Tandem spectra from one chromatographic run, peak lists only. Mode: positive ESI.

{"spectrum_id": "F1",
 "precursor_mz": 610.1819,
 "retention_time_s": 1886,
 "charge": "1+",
 "masses": [149.044, 167.055, 221.084, 225.042, 239.094, 266.998, 268.977, 281.050, 285.009, 299.061, 311.293, 326.965, 344.975, 355.069, 359.028, 400.983, 415.035, 418.994],
 "heights": [467, 121, 533, 73, 302, 132, 36, 290, 923, 459, 49, 39, 150, 1000, 37, 269, 81, 158]}

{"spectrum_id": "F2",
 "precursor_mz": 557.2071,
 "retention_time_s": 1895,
 "masses": [183.130, 340.018, 371.306, 497.345, 499.391, 501.419, 537.885, 538.621, 539.624, 540.283],
 "heights": [166, 139, 21, 23, 28, 25, 20, 88, 424, 1000]}

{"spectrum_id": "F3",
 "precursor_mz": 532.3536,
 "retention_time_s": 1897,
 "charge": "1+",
 "masses": [361.377, 415.380, 420.337, 431.453, 445.436, 458.442, 472.423, 473.356, 474.505, 475.422, 476.372, 485.567, 487.393, 496.499, 497.470, 514.428, 515.427, 523.387],
 "heights": [90, 61, 207, 64, 63, 108, 369, 200, 128, 297, 1000, 60, 114, 109, 211, 976, 840, 100]}

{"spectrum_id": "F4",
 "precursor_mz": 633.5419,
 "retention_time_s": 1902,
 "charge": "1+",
 "masses": [364.274, 365.322, 366.414, 477.451, 478.481, 503.516, 504.438, 519.507, 520.491, 521.458, 522.150, 575.535, 577.560, 615.521],
 "heights": [27, 44, 27, 118, 218, 35, 37, 93, 650, 1000, 55, 26, 20, 68]}

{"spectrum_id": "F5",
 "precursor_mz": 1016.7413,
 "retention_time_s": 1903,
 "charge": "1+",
 "masses": [227.157, 228.106, 255.196, 271.212, 359.333, 999.781],
 "heights": [1000, 38, 25, 71, 95, 108]}

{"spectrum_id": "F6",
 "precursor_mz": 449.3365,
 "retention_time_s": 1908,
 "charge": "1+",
 "masses": [123.104, 151.138, 263.280, 321.397, 361.363, 375.413, 376.379, 389.408, 391.405, 393.007, 407.421, 413.390, 417.392, 421.491, 430.527, 431.478, 432.445, 433.227],
 "heights": [26, 32, 29, 29, 28, 60, 58, 157, 234, 81, 65, 82, 34, 37, 44, 1000, 65, 43]}

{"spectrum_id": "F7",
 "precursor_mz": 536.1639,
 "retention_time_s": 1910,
 "masses": [104.107, 147.065, 149.044, 167.055, 181.026, 184.073, 221.084, 223.063, 225.042, 239.094, 240.099, 281.050, 299.061, 326.964, 341.017, 344.975, 359.027, 415.035],
 "heights": [129, 41, 618, 146, 38, 67, 122, 107, 46, 69, 49, 641, 1000, 72, 80, 281, 174, 354]}

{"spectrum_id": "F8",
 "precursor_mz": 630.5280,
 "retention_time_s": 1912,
 "masses": [363.310, 364.318, 475.483, 476.469, 502.498, 518.484, 519.478, 558.546, 612.629, 615.631],
 "heights": [30, 31, 84, 196, 30, 1000, 491, 22, 21, 21]}

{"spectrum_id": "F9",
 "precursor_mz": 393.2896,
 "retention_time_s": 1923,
 "masses": [113.053, 114.125, 136.091, 149.004, 150.019, 150.986, 167.017, 168.048, 169.040, 262.211, 263.212, 279.115, 280.174, 281.165, 335.364, 357.308, 375.386, 376.306],
 "heights": [298, 241, 109, 690, 627, 448, 131, 120, 98, 155, 187, 160, 723, 867, 681, 144, 1000, 182]}

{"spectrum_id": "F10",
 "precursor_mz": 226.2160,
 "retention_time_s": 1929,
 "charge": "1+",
 "masses": [122.162, 123.162, 127.167, 141.171, 155.080, 166.162, 167.207, 168.202, 180.217, 184.194, 191.213, 208.197, 209.208],
 "heights": [33, 76, 26, 123, 33, 458, 1000, 44, 42, 58, 96, 416, 412]}

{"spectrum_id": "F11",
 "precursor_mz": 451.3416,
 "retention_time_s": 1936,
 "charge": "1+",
 "masses": [109.120, 123.165, 165.146, 169.181, 279.291, 335.337, 378.381, 391.326, 392.420, 393.332, 395.387, 405.466, 407.396, 415.414, 419.344, 432.393, 433.454, 434.392],
 "heights": [28, 30, 40, 53, 31, 30, 30, 135, 212, 88, 58, 32, 42, 157, 81, 60, 1000, 88]}

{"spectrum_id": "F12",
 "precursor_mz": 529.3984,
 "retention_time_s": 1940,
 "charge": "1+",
 "masses": [267.153, 292.237, 403.350, 417.351, 441.344, 445.237, 455.288, 469.404, 471.380, 473.301, 474.083, 483.438, 493.403, 494.481, 497.406, 511.427, 512.418, 520.922],
 "heights": [54, 44, 36, 49, 54, 41, 51, 87, 68, 1000, 43, 60, 73, 50, 38, 568, 257, 66]}

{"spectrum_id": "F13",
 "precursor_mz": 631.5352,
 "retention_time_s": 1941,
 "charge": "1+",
 "masses": [364.295, 365.418, 476.543, 477.474, 503.596, 519.507, 520.485, 614.605],
 "heights": [51, 49, 128, 178, 35, 666, 1000, 26]}

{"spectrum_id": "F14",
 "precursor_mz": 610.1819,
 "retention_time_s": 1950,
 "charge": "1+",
 "masses": [149.044, 167.055, 221.084, 225.042, 239.094, 266.998, 281.050, 285.009, 299.061, 344.976, 355.069, 400.983, 415.035, 418.994, 489.054],
 "heights": [164, 43, 255, 25, 154, 38, 127, 275, 206, 48, 1000, 101, 99, 70, 20]}

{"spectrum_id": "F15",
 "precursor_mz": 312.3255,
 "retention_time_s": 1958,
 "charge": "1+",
 "masses": [311.315, 312.118, 312.169, 312.203, 312.219, 312.253, 312.325, 312.360],
 "heights": [159, 5, 6, 6, 7, 12, 1000, 212]}

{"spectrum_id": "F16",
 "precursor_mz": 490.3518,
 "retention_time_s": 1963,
 "masses": [151.098, 273.087, 324.370, 329.152, 406.411, 430.311, 431.504, 432.476, 434.364, 454.501, 455.344, 471.524, 473.369, 474.195],
 "heights": [49, 220, 43, 108, 29, 24, 32, 35, 93, 29, 211, 43, 1000, 28]}

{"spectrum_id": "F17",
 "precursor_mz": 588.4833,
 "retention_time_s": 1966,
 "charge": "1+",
 "masses": [441.331, 456.467, 503.269, 504.297, 525.354, 528.380, 529.249, 530.533, 532.533, 540.956, 542.693, 543.483, 552.612, 553.491, 558.550, 570.645, 571.469, 579.219],
 "heights": [78, 74, 105, 73, 90, 154, 234, 598, 86, 75, 111, 147, 117, 149, 78, 1000, 563, 100]}

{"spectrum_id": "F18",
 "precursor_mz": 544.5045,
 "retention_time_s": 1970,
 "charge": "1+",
 "masses": [140.036, 154.134, 293.300, 355.234, 383.266, 405.370, 406.375, 413.282, 432.409, 433.393, 486.410, 487.371, 488.293, 489.376, 508.477, 509.448, 526.364, 527.347],
 "heights": [54, 34, 38, 33, 31, 453, 41, 60, 1000, 100, 28, 47, 185, 36, 21, 39, 105, 108]}

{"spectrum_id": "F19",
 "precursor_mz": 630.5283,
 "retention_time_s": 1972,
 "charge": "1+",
 "masses": [363.333, 475.515, 476.508, 518.488, 519.172, 615.621],
 "heights": [32, 84, 118, 1000, 64, 22]}

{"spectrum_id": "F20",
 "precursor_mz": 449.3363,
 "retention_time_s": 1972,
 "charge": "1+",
 "masses": [123.146, 165.182, 333.351, 361.367, 375.422, 376.269, 389.382, 391.420, 393.322, 403.461, 405.448, 413.481, 417.426, 421.402, 430.483, 431.423, 432.287, 433.090],
 "heights": [50, 38, 36, 42, 78, 57, 268, 83, 90, 46, 35, 111, 72, 55, 53, 1000, 111, 45]}

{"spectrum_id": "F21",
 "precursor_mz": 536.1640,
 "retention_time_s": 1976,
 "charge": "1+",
 "masses": [104.107, 147.065, 149.044, 167.055, 221.084, 223.063, 225.043, 239.094, 281.050, 299.061, 326.965, 341.017, 344.975, 355.069, 359.027, 415.035, 503.106],
 "heights": [53, 33, 530, 140, 100, 100, 38, 65, 639, 1000, 55, 94, 213, 21, 165, 432, 28]}

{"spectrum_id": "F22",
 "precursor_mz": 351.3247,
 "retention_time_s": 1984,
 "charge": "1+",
 "masses": [95.085, 97.101, 109.101, 111.117, 113.059, 123.117, 137.132, 141.091, 151.148, 165.127, 165.163, 179.143, 183.137, 193.158, 207.174, 249.220, 333.314, 351.321],
 "heights": [565, 367, 734, 307, 368, 764, 1000, 542, 416, 473, 257, 316, 880, 247, 311, 240, 659, 914]}

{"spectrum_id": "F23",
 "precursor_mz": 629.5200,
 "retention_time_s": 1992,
 "masses": [363.282, 431.299, 475.450, 476.439, 501.489, 517.508, 518.445, 519.086, 558.544, 615.522],
 "heights": [58, 26, 202, 265, 39, 78, 1000, 39, 42, 56]}

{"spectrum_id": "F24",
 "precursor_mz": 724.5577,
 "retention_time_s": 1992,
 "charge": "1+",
 "masses": [147.064, 171.138, 182.172, 184.073, 199.168, 201.034, 227.201, 255.229, 334.370, 345.882, 376.770, 484.794, 518.407, 630.529, 692.475],
 "heights": [35, 68, 36, 206, 121, 40, 170, 46, 44, 37, 52, 46, 225, 1000, 119]}

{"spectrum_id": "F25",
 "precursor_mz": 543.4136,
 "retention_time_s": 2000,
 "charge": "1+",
 "masses": [95.085, 123.116, 124.120, 125.123, 174.840, 283.260, 284.266, 285.268, 301.292, 340.320, 341.323, 342.326, 343.329, 431.222, 431.335, 487.294, 500.315, 500.412],
 "heights": [36, 413, 298, 53, 32, 55, 79, 72, 45, 321, 875, 1000, 715, 30, 107, 79, 33, 40]}

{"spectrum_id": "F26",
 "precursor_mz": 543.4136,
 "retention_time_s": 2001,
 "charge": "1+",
 "masses": [123.143, 283.183, 285.244, 340.293, 341.320, 342.317, 343.334, 423.427, 425.443, 431.358, 483.364, 486.565, 487.417, 499.286, 500.370, 508.313, 525.464, 526.394],
 "heights": [39, 46, 42, 422, 985, 1000, 321, 41, 41, 81, 100, 41, 145, 47, 86, 80, 396, 113]}

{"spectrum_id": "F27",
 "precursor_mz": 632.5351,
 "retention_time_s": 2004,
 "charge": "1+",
 "masses": [364.309, 365.308, 475.523, 476.477, 477.483, 478.485, 503.492, 518.530, 519.512, 520.465, 521.443, 560.585, 616.694, 617.649],
 "heights": [35, 30, 28, 143, 226, 97, 23, 161, 912, 1000, 32, 23, 22, 32]}

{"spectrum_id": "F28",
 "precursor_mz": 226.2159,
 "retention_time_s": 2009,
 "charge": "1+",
 "masses": [86.101, 100.079, 122.052, 123.091, 136.158, 138.151, 142.127, 150.110, 151.158, 155.159, 156.193, 166.177, 167.162, 168.055, 169.162, 180.212, 208.191, 209.174],
 "heights": [298, 225, 53, 37, 47, 35, 27, 281, 30, 36, 24, 449, 1000, 118, 73, 82, 299, 216]}

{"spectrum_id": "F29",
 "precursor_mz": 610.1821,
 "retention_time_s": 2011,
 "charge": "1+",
 "masses": [149.044, 167.055, 221.084, 225.042, 239.094, 266.998, 281.050, 285.009, 299.061, 344.975, 355.069, 400.983, 415.035, 418.994, 489.054],
 "heights": [163, 44, 251, 26, 142, 36, 128, 268, 200, 49, 1000, 109, 99, 67, 21]}

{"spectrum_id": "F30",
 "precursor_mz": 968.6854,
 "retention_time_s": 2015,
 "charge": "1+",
 "masses": [111.044, 171.137, 199.169, 227.200, 255.231, 283.262],
 "heights": [29, 234, 64, 1000, 61, 252]}

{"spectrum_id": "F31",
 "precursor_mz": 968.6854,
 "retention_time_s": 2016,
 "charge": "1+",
 "masses": [227.177, 259.062, 271.265, 283.255, 303.310, 487.548, 781.806, 843.762, 861.768, 883.461, 910.756, 950.689, 951.773],
 "heights": [1000, 29, 21, 426, 22, 22, 28, 30, 30, 31, 28, 86, 206]}

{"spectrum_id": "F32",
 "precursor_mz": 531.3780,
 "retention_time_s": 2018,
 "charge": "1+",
 "masses": [95.086, 109.102, 119.085, 123.080, 123.116, 227.082, 264.914, 269.092, 292.200, 308.329, 321.123, 325.156, 363.136, 377.186, 419.197, 433.248, 475.259, 489.312],
 "heights": [23, 35, 26, 27, 58, 80, 46, 65, 43, 34, 63, 36, 99, 1000, 926, 633, 440, 108]}

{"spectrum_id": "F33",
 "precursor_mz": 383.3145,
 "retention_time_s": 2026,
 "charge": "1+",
 "masses": [83.077, 95.031, 97.061, 109.083, 111.133, 115.133, 123.032, 137.100, 249.224, 267.233, 271.228, 285.338, 322.398, 323.209, 324.318, 327.296, 365.327, 366.391],
 "heights": [74, 156, 264, 173, 124, 145, 138, 196, 197, 930, 74, 109, 72, 208, 80, 135, 1000, 117]}

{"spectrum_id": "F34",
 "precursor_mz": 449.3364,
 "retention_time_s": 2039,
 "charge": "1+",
 "masses": [123.083, 165.151, 237.225, 323.248, 349.290, 361.392, 365.270, 373.312, 375.372, 389.361, 391.437, 393.279, 405.392, 417.414, 419.442, 431.416, 432.337, 433.105],
 "heights": [70, 26, 21, 22, 55, 33, 22, 36, 33, 165, 87, 64, 24, 38, 21, 1000, 73, 52]}

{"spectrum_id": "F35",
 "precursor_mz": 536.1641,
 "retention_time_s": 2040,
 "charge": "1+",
 "masses": [147.065, 149.045, 167.055, 221.084, 223.063, 225.043, 239.095, 281.051, 299.061, 326.965, 341.017, 344.976, 355.068, 359.028, 415.036, 503.107],
 "heights": [32, 505, 143, 109, 99, 42, 60, 604, 1000, 50, 85, 199, 27, 158, 447, 30]}

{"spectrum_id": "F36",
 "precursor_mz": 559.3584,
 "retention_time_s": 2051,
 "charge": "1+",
 "masses": [250.312, 371.282, 446.406, 447.274, 474.128, 485.428, 499.346, 501.447, 502.418, 503.349, 504.005, 515.396, 522.553, 523.631, 524.471, 540.589, 541.480, 542.388],
 "heights": [28, 38, 55, 96, 50, 31, 89, 130, 310, 1000, 68, 31, 36, 43, 32, 110, 448, 227]}

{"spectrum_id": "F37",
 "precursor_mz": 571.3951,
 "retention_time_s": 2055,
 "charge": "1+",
 "masses": [341.307, 357.438, 371.272, 372.213, 497.380, 511.475, 513.344, 514.387, 515.382, 526.585, 529.373, 535.454, 536.393, 539.555, 552.512, 553.470, 554.485, 563.201],
 "heights": [107, 100, 201, 141, 123, 237, 431, 136, 301, 131, 115, 102, 169, 136, 298, 1000, 731, 358]}

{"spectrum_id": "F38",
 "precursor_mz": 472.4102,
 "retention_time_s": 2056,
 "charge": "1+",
 "masses": [230.114, 248.144, 345.369, 346.312, 387.228, 398.287, 412.319, 414.276, 416.284, 417.232, 426.331, 428.418, 436.308, 437.382, 440.403, 454.358, 455.294, 472.410],
 "heights": [88, 296, 148, 284, 112, 79, 147, 101, 173, 192, 74, 107, 95, 222, 87, 770, 1000, 441]}

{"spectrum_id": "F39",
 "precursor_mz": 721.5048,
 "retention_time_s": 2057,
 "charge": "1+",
 "masses": [106.858, 159.820, 171.794, 181.214, 184.073, 185.076, 227.200, 241.211, 243.780, 309.276, 365.879, 376.205, 383.669, 391.136, 560.659, 641.029, 672.160],
 "heights": [32, 27, 33, 28, 1000, 78, 62, 28, 33, 38, 33, 31, 30, 26, 35, 31, 29]}

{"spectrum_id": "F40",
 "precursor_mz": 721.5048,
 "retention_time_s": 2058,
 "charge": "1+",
 "masses": [184.051, 465.379, 571.469, 589.449, 591.544, 597.625, 605.619, 606.689, 622.529, 623.616, 632.940, 661.626, 662.651, 663.626, 685.617, 702.534, 703.508, 704.522],
 "heights": [291, 215, 689, 139, 201, 143, 155, 472, 152, 211, 195, 258, 186, 374, 279, 310, 1000, 496]}

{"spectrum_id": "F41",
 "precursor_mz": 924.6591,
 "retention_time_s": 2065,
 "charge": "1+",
 "masses": [111.044, 171.138, 199.169, 227.200, 255.231, 283.262],
 "heights": [28, 156, 28, 1000, 28, 155]}

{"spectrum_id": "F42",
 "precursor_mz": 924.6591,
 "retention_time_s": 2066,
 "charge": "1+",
 "masses": [227.130, 227.920, 255.191, 283.274, 359.365, 906.330, 907.657],
 "heights": [1000, 31, 58, 283, 23, 35, 138]}

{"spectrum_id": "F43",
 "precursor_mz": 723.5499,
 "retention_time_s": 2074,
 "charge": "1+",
 "masses": [106.899, 120.966, 133.085, 146.982, 165.088, 177.111, 184.073, 205.895, 227.199, 292.232, 479.330, 505.348, 566.615, 580.646, 603.532, 625.521, 629.522, 691.473],
 "heights": [58, 68, 268, 90, 65, 63, 434, 64, 124, 72, 56, 84, 60, 58, 129, 86, 126, 1000]}

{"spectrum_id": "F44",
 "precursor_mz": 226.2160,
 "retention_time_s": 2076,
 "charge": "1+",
 "masses": [86.048, 99.100, 121.997, 124.125, 126.113, 136.063, 141.175, 150.097, 154.006, 155.036, 166.027, 167.123, 183.215, 184.165, 192.144, 198.227, 208.239, 209.173],
 "heights": [181, 32, 63, 28, 35, 57, 204, 324, 36, 51, 609, 1000, 40, 73, 51, 25, 402, 242]}

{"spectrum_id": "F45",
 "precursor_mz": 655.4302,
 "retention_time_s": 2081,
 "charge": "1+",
 "masses": [313.170, 385.302, 483.586, 486.299, 507.433, 524.751, 525.438, 535.455, 543.417, 567.550, 581.307, 595.372, 597.501, 599.317, 619.366, 636.867, 637.736, 638.609],
 "heights": [83, 83, 78, 86, 90, 80, 88, 106, 239, 85, 96, 202, 509, 625, 116, 261, 1000, 301]}

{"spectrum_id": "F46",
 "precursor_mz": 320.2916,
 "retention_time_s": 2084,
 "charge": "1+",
 "masses": [99.112, 137.149, 151.153, 165.182, 179.808, 193.210, 206.252, 221.231, 234.934, 260.179, 261.215, 264.182, 274.188, 285.236, 292.266, 301.348, 302.311, 303.220],
 "heights": [138, 183, 224, 280, 143, 285, 78, 119, 218, 352, 105, 188, 209, 88, 140, 247, 1000, 912]}

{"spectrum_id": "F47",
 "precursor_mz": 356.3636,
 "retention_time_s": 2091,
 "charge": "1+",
 "masses": [104.034, 111.117, 266.997, 267.998, 282.315, 284.330, 285.009, 286.009, 287.005, 295.298, 300.202, 300.325, 308.328, 310.345, 324.332, 326.340, 328.357, 338.341],
 "heights": [65, 50, 62, 92, 66, 911, 345, 764, 66, 124, 62, 211, 60, 58, 82, 192, 84, 1000]}

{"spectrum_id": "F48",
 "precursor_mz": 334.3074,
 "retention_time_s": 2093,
 "masses": [97.056, 111.125, 115.105, 123.110, 125.012, 138.891, 149.163, 157.060, 167.141, 169.111, 171.082, 183.172, 257.154, 259.236, 274.215, 299.300, 316.289, 317.226],
 "heights": [128, 118, 162, 94, 71, 111, 125, 101, 93, 225, 192, 73, 145, 73, 195, 371, 1000, 693]}

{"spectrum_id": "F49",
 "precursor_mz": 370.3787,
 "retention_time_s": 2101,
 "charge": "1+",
 "masses": [128.986, 146.975, 203.066, 241.243, 259.135, 315.365, 324.355, 335.300, 336.315, 353.351, 355.055, 356.114],
 "heights": [54, 40, 21, 41, 182, 46, 29, 59, 24, 293, 1000, 32]}

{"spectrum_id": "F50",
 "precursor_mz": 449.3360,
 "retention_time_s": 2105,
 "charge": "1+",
 "masses": [123.056, 137.148, 151.184, 165.149, 305.246, 333.357, 337.330, 361.408, 389.377, 391.402, 392.764, 403.444, 413.479, 417.465, 419.440, 431.449, 432.466, 433.272],
 "heights": [83, 29, 42, 32, 30, 26, 30, 41, 119, 55, 27, 66, 111, 54, 229, 1000, 111, 28]}

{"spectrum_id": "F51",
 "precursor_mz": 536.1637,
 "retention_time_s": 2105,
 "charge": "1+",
 "masses": [140.143, 147.065, 149.044, 167.055, 221.084, 223.063, 225.042, 239.094, 281.050, 299.061, 326.964, 341.017, 344.975, 355.070, 359.027, 415.035, 503.107],
 "heights": [22, 34, 532, 141, 106, 113, 39, 60, 643, 1000, 50, 85, 198, 21, 154, 458, 30]}

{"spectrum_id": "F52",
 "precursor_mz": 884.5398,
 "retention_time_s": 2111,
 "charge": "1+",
 "masses": [171.137, 184.073, 199.169, 227.200, 228.204, 255.230, 283.262, 797.505],
 "heights": [650, 89, 75, 1000, 22, 86, 772, 90]}

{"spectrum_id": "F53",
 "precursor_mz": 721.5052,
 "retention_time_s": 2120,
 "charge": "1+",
 "masses": [95.085, 106.897, 124.998, 160.044, 184.073, 185.077, 213.147, 269.317, 278.736, 309.277, 310.281, 369.350, 437.203, 525.602, 530.463, 551.314, 600.367, 643.146],
 "heights": [29, 28, 49, 41, 1000, 61, 77, 31, 28, 96, 81, 95, 43, 39, 35, 40, 30, 33]}

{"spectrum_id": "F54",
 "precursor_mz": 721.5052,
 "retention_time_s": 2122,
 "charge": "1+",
 "masses": [184.111, 309.236, 353.138, 369.413, 468.430, 533.375, 534.481, 606.710, 623.703, 647.566, 659.657, 661.601, 663.416, 672.838, 689.669, 702.886, 703.713, 704.834],
 "heights": [252, 251, 403, 142, 143, 126, 116, 409, 170, 139, 141, 489, 259, 154, 137, 313, 1000, 391]}

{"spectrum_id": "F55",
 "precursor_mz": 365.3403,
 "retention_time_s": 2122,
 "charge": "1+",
 "masses": [95.085, 97.101, 109.101, 111.117, 113.060, 123.080, 123.117, 127.075, 137.096, 137.132, 141.091, 151.111, 151.148, 155.106, 165.163, 294.278, 347.329, 365.337],
 "heights": [543, 345, 890, 283, 1000, 376, 882, 335, 428, 732, 268, 278, 650, 395, 328, 410, 321, 828]}

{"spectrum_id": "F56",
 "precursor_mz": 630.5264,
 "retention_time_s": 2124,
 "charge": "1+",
 "masses": [364.257, 431.382, 432.379, 475.379, 476.443, 488.432, 517.469, 518.439, 519.411, 544.498, 612.519, 613.509, 615.580],
 "heights": [27, 42, 70, 56, 104, 25, 129, 1000, 27, 67, 46, 21, 20]}

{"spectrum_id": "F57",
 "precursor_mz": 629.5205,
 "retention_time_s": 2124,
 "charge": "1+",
 "masses": [363.272, 431.336, 444.342, 461.334, 475.398, 487.397, 500.405, 517.396, 543.460, 556.468, 557.476, 614.497, 629.520],
 "heights": [21, 201, 8, 27, 75, 27, 8, 389, 81, 15, 11, 19, 1000]}

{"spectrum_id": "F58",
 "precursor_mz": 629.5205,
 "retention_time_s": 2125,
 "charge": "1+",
 "masses": [364.301, 431.351, 461.457, 475.386, 487.454, 517.426, 518.098, 543.524, 573.476, 599.596, 611.465, 612.546, 614.490],
 "heights": [43, 214, 50, 62, 73, 1000, 50, 149, 22, 23, 49, 54, 20]}

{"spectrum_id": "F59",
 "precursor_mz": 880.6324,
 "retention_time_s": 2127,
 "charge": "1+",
 "masses": [111.044, 171.137, 199.169, 227.200, 255.231, 283.262],
 "heights": [24, 129, 22, 1000, 24, 128]}

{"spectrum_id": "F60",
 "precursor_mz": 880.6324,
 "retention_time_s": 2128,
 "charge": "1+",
 "masses": [227.187, 255.308, 283.283, 793.686, 862.831, 863.771],
 "heights": [1000, 35, 191, 48, 29, 119]}

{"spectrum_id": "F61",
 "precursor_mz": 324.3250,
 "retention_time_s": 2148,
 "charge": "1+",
 "masses": [95.109, 97.097, 111.130, 123.154, 139.121, 166.156, 198.251, 210.238, 219.260, 227.835, 240.272, 253.307, 254.299, 264.284, 268.281, 282.337, 306.173, 307.350],
 "heights": [96, 383, 224, 230, 132, 101, 130, 148, 113, 90, 624, 117, 387, 239, 628, 400, 1000, 866]}

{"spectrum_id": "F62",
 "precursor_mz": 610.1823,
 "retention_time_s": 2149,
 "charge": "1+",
 "masses": [149.045, 167.055, 221.084, 222.084, 239.094, 240.095, 281.050, 282.051, 285.009, 286.009, 299.061, 300.061, 355.069, 356.069, 400.984, 401.984, 416.035, 419.994],
 "heights": [219, 52, 260, 130, 157, 82, 132, 89, 277, 191, 200, 160, 693, 1000, 62, 127, 112, 77]}

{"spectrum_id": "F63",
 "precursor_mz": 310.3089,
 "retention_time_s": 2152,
 "masses": [125.121, 156.170, 184.234, 193.249, 198.249, 212.166, 224.160, 226.204, 240.261, 250.151, 252.250, 264.323, 268.332, 275.256, 278.209, 280.352, 292.291, 293.262],
 "heights": [130, 160, 128, 119, 194, 171, 111, 335, 242, 187, 168, 243, 220, 322, 129, 122, 1000, 970]}

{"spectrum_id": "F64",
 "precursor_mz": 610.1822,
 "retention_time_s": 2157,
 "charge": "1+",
 "masses": [149.045, 167.055, 221.084, 225.043, 239.094, 266.998, 281.050, 285.009, 299.061, 344.975, 355.069, 400.984, 415.035, 418.994, 489.054],
 "heights": [158, 42, 251, 24, 152, 41, 132, 266, 213, 50, 1000, 103, 96, 67, 20]}

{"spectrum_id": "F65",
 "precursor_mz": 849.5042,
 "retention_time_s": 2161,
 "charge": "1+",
 "masses": [293.228, 311.263, 369.287, 385.274, 465.314, 521.410, 581.972, 621.655, 664.681, 695.691, 761.967, 762.686, 764.650, 775.670, 789.628, 830.816, 831.602, 832.684],
 "heights": [134, 220, 81, 1000, 132, 89, 226, 83, 130, 142, 77, 149, 83, 130, 79, 115, 589, 112]}

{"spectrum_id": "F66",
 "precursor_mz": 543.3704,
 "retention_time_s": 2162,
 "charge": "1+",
 "masses": [341.398, 355.309, 411.363, 431.180, 455.365, 467.392, 469.415, 483.436, 485.402, 487.352, 496.482, 499.565, 508.434, 511.469, 524.487, 525.469, 526.367, 527.341],
 "heights": [70, 63, 85, 92, 95, 67, 144, 143, 152, 484, 80, 76, 251, 57, 194, 1000, 381, 99]}

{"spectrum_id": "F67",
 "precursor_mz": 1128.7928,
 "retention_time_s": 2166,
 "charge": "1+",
 "masses": [227.123, 255.224, 256.031, 271.300, 331.224, 359.407, 387.397, 531.335, 857.726, 885.805, 1068.883, 1110.700, 1111.936],
 "heights": [129, 1000, 27, 25, 21, 31, 47, 30, 39, 44, 21, 37, 226]}

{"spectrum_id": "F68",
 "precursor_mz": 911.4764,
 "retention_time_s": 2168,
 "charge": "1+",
 "masses": [124.937, 142.947, 176.992, 198.974, 227.200, 373.210, 509.202, 527.212, 583.238, 911.476],
 "heights": [145, 60, 59, 68, 40, 61, 1000, 344, 52, 345]}

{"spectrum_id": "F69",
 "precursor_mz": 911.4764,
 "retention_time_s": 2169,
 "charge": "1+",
 "masses": [509.245, 510.261, 527.296, 893.635],
 "heights": [1000, 150, 25, 31]}

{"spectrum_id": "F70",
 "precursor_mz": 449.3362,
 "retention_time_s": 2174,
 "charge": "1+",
 "masses": [123.105, 295.304, 337.360, 361.391, 365.386, 375.440, 389.428, 390.471, 391.444, 393.431, 403.306, 407.501, 413.411, 419.441, 430.502, 431.420, 432.285, 433.231],
 "heights": [74, 35, 40, 30, 34, 31, 93, 33, 104, 72, 59, 44, 69, 393, 51, 1000, 122, 43]}

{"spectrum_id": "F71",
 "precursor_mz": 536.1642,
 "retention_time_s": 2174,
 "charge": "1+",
 "masses": [147.065, 149.044, 167.055, 221.084, 223.063, 225.042, 239.094, 281.050, 299.061, 326.965, 341.017, 344.975, 355.069, 359.027, 415.035, 503.107],
 "heights": [35, 522, 131, 115, 101, 35, 70, 620, 1000, 52, 91, 195, 27, 155, 450, 26]}

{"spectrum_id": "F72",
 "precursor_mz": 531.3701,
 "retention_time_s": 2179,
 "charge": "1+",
 "masses": [209.143, 221.183, 405.420, 411.358, 415.366, 419.316, 443.315, 457.367, 471.335, 473.405, 475.332, 486.436, 487.364, 495.432, 496.402, 502.469, 513.320, 514.446],
 "heights": [84, 158, 51, 62, 63, 53, 78, 158, 213, 162, 615, 286, 53, 78, 53, 56, 1000, 88]}

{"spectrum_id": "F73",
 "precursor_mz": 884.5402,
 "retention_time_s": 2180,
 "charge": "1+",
 "masses": [106.897, 123.838, 141.159, 159.901, 166.002, 184.073, 199.165, 227.200, 229.092, 232.027, 283.261, 643.960, 783.545, 797.507, 818.394, 831.651],
 "heights": [83, 66, 59, 63, 56, 283, 102, 1000, 64, 61, 84, 67, 65, 181, 72, 65]}

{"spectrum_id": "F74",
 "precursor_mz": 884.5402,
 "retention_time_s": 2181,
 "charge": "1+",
 "masses": [227.196, 500.458, 523.367, 624.706, 699.693, 743.682, 776.196, 783.743, 797.695, 798.707, 799.487, 808.669, 825.897, 826.742, 832.716, 848.791, 866.611, 867.530],
 "heights": [773, 117, 128, 156, 173, 143, 119, 166, 1000, 129, 401, 210, 327, 223, 122, 115, 888, 678]}

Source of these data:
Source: Homo sapiens
Acquired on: LTQ Orbitrap Velos
Method: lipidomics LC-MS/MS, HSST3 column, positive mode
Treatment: mock infection (control)
Material: primary lung fibroblasts
Time: 24 h
Dataset: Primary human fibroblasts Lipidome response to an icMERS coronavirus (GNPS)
